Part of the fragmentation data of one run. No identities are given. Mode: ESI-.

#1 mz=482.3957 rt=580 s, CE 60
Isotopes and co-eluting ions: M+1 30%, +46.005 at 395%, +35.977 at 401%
391.2387: 999, 277.3209: 865, 181.9755: 842, 175.9018: 830

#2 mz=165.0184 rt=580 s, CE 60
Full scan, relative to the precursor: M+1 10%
61.9869: 999, 89.9243: 659, 93.0685: 513, 69.9429: 488, 151.1126: 455, 79.0278: 423, 50.9989: 391

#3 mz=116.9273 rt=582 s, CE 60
99.9244: 999, 100.9245: 134, 116.9271: 105, 101.9227: 16

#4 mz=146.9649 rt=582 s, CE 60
61.9869: 999, 87.9239: 28

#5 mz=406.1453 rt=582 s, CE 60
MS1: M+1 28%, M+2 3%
99.9244: 999, 334.7519: 125, 293.2032: 117, 180.2135: 98, 172.8270: 98, 109.0735: 95, 69.0435: 93

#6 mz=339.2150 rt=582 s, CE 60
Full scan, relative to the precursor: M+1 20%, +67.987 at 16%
92.3447: 999, 92.3397: 931, 83.8304: 639, 126.8029: 618, 131.6763: 566, 160.3981: 551, 83.0602: 519, 89.1638: 516, 73.9371: 509, 148.7781: 499, 66.2345: 498, 96.8296: 474, 100.7510: 469, 77.0044: 469, 126.1730: 440, 52.5004: 433, 73.3768: 422, 52.3453: 402

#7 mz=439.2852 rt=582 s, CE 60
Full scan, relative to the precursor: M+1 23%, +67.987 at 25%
121.0646: 999, 149.0594: 785, 99.9248: 725, 431.3480: 713, 314.0110: 699, 300.8869: 679, 213.8559: 659, 128.9886: 654, 165.9952: 639, 354.8530: 626

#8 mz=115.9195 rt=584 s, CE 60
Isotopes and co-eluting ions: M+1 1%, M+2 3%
99.9244: 999, 115.9194: 146, 100.9245: 55, 97.9301: 10

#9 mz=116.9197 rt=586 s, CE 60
99.9244: 999, 100.9245: 149, 101.9228: 16

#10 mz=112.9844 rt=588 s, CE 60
97.9299: 999, 92.3414: 141, 76.8138: 27, 90.1313: 26, 69.9091: 25, 53.4963: 24

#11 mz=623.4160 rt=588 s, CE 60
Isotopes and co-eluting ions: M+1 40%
163.0749: 999, 149.0600: 878, 59.0122: 795, 291.2150: 780, 207.2057: 771, 71.0630: 714, 112.0983: 707, 75.8830: 647

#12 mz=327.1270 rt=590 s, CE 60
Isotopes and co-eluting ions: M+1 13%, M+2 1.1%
99.9244: 999, 116.9272: 904, 115.9193: 142, 88.0389: 120, 117.9269: 41, 100.9321: 29, 302.9213: 28, 83.9922: 23, 113.8454: 22, 100.9246: 22

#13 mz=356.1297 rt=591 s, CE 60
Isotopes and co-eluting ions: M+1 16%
99.9244: 999, 61.9867: 85, 156.8238: 72, 252.2817: 72, 164.8650: 70, 87.8628: 59, 77.0051: 58, 51.0703: 50

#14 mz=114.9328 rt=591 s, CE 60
99.9244: 999, 97.9299: 76, 114.9326: 15

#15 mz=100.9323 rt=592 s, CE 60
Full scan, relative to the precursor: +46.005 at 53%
99.9244: 999, 100.9245: 88, 100.9322: 58, 100.9596: 25

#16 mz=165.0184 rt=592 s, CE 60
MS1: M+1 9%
92.3446: 999, 61.9871: 692, 92.3394: 514, 89.9241: 470, 74.4565: 407, 58.1621: 386, 56.9877: 343, 60.4487: 326, 52.2041: 308

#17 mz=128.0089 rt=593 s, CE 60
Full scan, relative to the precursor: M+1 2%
96.4574: 999, 61.0546: 945, 75.7971: 825, 79.8813: 822, 76.4162: 814, 59.9907: 770, 108.6537: 765, 52.8185: 729, 54.8789: 668

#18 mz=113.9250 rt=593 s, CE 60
97.9299: 999, 113.9249: 153, 68.9944: 16, 73.0191: 11

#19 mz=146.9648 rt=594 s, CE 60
61.9869: 999, 87.9241: 41, 58.9575: 19

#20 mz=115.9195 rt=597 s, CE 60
99.9244: 999, 115.9194: 77, 100.9245: 67

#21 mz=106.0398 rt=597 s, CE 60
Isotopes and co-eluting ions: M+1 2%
65.0130: 999, 93.4034: 452, 70.8413: 417, 55.8976: 344

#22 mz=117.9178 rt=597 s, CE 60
99.9244: 999, 100.9245: 452, 101.9228: 157, 101.9286: 24, 117.9184: 14

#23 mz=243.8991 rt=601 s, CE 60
61.9870: 999, 88.0001: 31, 155.3927: 29, 178.7254: 28, 99.3998: 27, 77.5952: 27

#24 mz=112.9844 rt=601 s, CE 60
97.9300: 999, 92.3404: 44, 57.7481: 16, 58.3009: 16, 69.4698: 16, 50.3054: 15

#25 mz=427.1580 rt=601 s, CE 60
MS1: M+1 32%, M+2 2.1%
99.9244: 999, 116.9270: 340, 115.9193: 338, 100.9319: 55, 116.9197: 43, 100.9244: 37, 186.1956: 30, 228.7711: 29, 132.8637: 29, 59.8936: 27

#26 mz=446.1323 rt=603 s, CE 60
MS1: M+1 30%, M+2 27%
118.8984: 999, 99.9241: 761, 92.3448: 338, 260.4607: 186, 92.3400: 172, 211.0488: 161, 88.4472: 158, 100.2227: 147, 69.4034: 145, 56.2244: 132

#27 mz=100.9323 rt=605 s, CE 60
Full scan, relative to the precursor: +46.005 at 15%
99.9244: 999, 100.9246: 81, 100.9323: 78, 100.9591: 22

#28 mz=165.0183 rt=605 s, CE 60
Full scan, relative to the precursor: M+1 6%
61.9867: 999, 89.9243: 793, 103.9911: 661, 80.0153: 568

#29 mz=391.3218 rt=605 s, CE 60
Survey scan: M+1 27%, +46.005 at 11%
81.0331: 999, 122.0356: 544, 391.3205: 299, 96.9584: 235, 323.1275: 157

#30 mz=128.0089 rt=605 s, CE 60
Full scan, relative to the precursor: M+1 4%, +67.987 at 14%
92.3417: 999, 108.6520: 232, 115.9849: 224, 108.2806: 193, 89.9811: 180, 83.6028: 175, 58.3449: 175, 53.9994: 159

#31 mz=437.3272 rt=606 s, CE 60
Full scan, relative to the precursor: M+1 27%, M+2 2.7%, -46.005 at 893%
92.3420: 999, 99.9241: 298, 116.9271: 275, 279.4178: 261, 84.5100: 257, 144.4431: 254, 116.8032: 247, 74.3801: 246, 387.2843: 237, 182.3457: 228, 111.7075: 215, 56.8715: 214, 130.6307: 208, 61.1858: 204

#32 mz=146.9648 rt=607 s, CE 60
61.9869: 999, 87.9240: 19

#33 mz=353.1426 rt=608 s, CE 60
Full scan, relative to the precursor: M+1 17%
116.9272: 999, 99.9245: 990, 115.9192: 144, 100.9321: 49, 117.9274: 44, 100.9246: 37, 88.0391: 32, 255.7536: 27, 67.0351: 26, 64.9937: 21

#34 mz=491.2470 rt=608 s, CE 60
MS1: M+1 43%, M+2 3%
99.9245: 999, 115.9194: 114, 160.0339: 61, 137.0236: 59, 96.9229: 57, 101.9898: 47

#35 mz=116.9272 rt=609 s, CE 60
99.9244: 999, 100.9245: 132, 116.9271: 113

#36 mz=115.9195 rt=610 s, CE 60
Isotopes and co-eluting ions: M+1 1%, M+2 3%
99.9245: 999, 115.9195: 147, 100.9245: 48, 97.9301: 12

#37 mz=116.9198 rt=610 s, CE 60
99.9244: 999, 100.9245: 142, 101.9228: 19

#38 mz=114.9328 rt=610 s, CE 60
99.9245: 999, 97.9300: 79, 114.9328: 14

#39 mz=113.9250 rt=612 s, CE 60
97.9299: 999, 113.9249: 156

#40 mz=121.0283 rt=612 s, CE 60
61.9869: 999, 87.7522: 66, 85.6957: 64, 73.8392: 64, 66.5654: 60

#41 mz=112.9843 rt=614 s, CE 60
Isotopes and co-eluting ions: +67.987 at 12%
97.9299: 999, 92.3423: 62, 68.9941: 23, 55.3917: 16, 53.4507: 14, 50.7751: 14, 58.9951: 14, 59.4172: 14

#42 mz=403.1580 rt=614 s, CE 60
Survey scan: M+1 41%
99.9243: 999, 116.9271: 510, 115.9191: 112, 100.9244: 47, 206.8293: 33, 171.0256: 32, 320.2997: 31, 124.8836: 31

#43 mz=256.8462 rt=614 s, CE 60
99.9245: 999, 116.9273: 606, 184.1772: 75, 61.9867: 62, 254.8207: 60, 52.9360: 44

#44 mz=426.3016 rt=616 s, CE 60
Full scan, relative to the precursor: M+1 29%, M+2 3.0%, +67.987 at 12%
99.9246: 999, 116.9272: 812, 170.9082: 421, 193.0794: 413, 72.0077: 406

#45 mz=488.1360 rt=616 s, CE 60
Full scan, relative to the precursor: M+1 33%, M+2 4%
99.9245: 999, 116.9274: 310, 115.9195: 194, 61.9869: 65, 220.1036: 42, 90.9051: 40, 127.9251: 38, 100.9318: 38, 75.9944: 38, 142.8512: 36, 65.0382: 34, 109.0197: 32

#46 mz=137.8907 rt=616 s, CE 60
99.9244: 999, 93.0331: 471, 100.9244: 213, 137.8904: 82, 101.9228: 63, 125.9599: 43, 50.9015: 32

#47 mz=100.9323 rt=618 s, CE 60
99.9244: 999, 100.9245: 96, 100.9322: 74, 100.9594: 16

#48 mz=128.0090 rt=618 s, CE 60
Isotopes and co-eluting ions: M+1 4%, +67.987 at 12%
92.3437: 999, 113.2872: 819, 54.1339: 785, 67.3877: 691, 66.0366: 679, 73.2380: 652

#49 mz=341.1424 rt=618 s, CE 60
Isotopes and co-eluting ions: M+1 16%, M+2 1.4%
116.9272: 999, 99.9244: 673, 164.1153: 238, 163.1119: 194, 115.9194: 165, 117.9273: 76, 100.9322: 74, 100.9252: 20, 165.1178: 16, 84.9369: 16, 61.9869: 14, 168.9293: 12, 98.8596: 11, 116.9608: 11, 88.9326: 10, 100.9381: 10

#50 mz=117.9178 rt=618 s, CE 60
99.9244: 999, 100.9245: 454, 101.9228: 153, 101.9286: 25, 117.9182: 12

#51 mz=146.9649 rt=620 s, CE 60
61.9869: 999, 87.9237: 11

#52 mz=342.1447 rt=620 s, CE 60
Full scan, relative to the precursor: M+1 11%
99.9245: 999, 116.9272: 849, 117.9272: 219, 100.9245: 199, 115.9193: 158, 100.9317: 40, 118.9250: 20

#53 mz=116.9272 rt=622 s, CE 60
99.9245: 999, 100.9246: 151, 116.9272: 98, 101.9229: 15

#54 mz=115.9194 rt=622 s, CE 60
99.9244: 999, 115.9194: 150, 100.9245: 57

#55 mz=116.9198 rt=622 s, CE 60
99.9244: 999, 100.9245: 145, 116.9194: 24, 101.9226: 17

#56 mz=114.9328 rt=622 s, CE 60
99.9245: 999, 97.9300: 66, 114.9330: 13

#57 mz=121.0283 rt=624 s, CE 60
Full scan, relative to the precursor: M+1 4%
61.9870: 999, 92.3431: 227, 78.5537: 106, 70.6899: 94, 106.8327: 92, 74.3479: 91, 69.2288: 87

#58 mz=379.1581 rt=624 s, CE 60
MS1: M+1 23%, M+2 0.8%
99.9244: 999, 116.9273: 796, 115.9195: 170, 100.9245: 57, 117.9273: 48, 100.9322: 48

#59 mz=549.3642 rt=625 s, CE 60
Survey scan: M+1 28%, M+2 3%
521.0087: 999, 75.4206: 607, 399.5223: 598, 93.8800: 583, 318.5660: 568, 228.7285: 568, 341.3478: 567, 116.5910: 551, 80.2386: 539

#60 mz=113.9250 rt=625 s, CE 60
97.9299: 999, 113.9249: 163

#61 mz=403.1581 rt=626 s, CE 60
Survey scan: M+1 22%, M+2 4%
99.9244: 999, 116.9269: 523, 115.9196: 128, 100.9247: 48, 117.9271: 40, 67.0056: 36, 133.0159: 34, 289.9518: 34, 94.9123: 32, 284.0291: 32, 82.0338: 32, 73.9830: 29, 84.0623: 29

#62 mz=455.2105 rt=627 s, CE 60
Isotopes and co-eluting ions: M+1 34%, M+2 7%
99.9244: 999, 115.9194: 559, 116.9272: 347, 100.9321: 148, 100.9245: 93, 71.0122: 73, 61.9871: 16, 117.9269: 14, 186.1901: 13, 96.9581: 12, 394.4209: 12

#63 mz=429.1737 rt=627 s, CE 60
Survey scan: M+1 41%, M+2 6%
99.9244: 999, 116.9272: 540, 115.9194: 321, 100.9322: 81, 100.9252: 35, 117.9276: 19, 333.9168: 16, 362.1606: 15, 407.6814: 15, 155.9469: 14, 255.0826: 14, 61.9870: 13

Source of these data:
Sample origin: Rattus norvegicus
Mass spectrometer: Thermo Q Exactive Orbitrap
Treatment: normal saline (CCl4 model control)
Material: feces
Time: 2 weeks
Health: CCl4-induced liver fibrosis
Sample: chromatography: Reversed phase; ACQUITY UPLC HSS T3 (100 x 2.1mm, 1.8um); concentration: 0.90%
Project: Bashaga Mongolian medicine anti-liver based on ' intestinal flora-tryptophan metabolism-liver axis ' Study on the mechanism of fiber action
